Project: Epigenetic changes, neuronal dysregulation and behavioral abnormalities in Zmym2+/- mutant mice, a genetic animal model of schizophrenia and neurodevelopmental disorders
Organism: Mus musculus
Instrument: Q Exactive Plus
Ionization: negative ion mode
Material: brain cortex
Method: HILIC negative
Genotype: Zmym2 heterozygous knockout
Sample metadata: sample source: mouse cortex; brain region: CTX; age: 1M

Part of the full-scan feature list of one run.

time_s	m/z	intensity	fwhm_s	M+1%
279	87.009	1.8e6	1	-
279	151.026	2.3e7	3	-
279	89.024	1.8e6	2	-
280	89.024	1.8e6	2	-
281	151.026	3.2e7	2	-
281	87.009	2.9e6	2	-
282	175.025	4.4e7	3	-
283	89.024	1.7e6	7	-
283	151.026	3.8e7	2	-
285	151.026	4.4e7	2	-
286	175.025	6.2e7	4	6
286	115.004	1.8e7	9	5
286	87.009	4.7e6	5	-
287	87.009	4.8e6	2	-
288	175.025	5.8e7	2	-
289	151.026	6.0e7	6	5
289	87.009	2.2e6	2	-
292	175.043	3.6e6	17	-
295	154.948	3.8e6	9	-
297	142.999	3.3e6	11	5
297	173.009	1.1e7	11	7
299	146.046	1.4e7	2	-
300	102.056	7.8e6	2	-
300	146.046	2.9e7	1	-
301	102.056	1.2e7	1	-
301	88.040	2.6e6	1	-
302	146.046	8.3e7	2	-
302	88.040	1.2e7	2	-
304	146.046	1.8e8	2	-
304	102.056	6.2e7	3	-
304	168.028	7.2e6	9	-
304	71.014	1.9e6	4	4
305	337.064	2.1e6	6	-
305	315.082	5.3e6	6	11
305	103.059	2.5e6	4	14
305	129.039	3.0e6	4	3
306	102.056	5.7e7	4	0
306	128.035	5.8e7	6	6
306	147.049	9.8e6	6	1
306	132.030	1.3e8	3	-
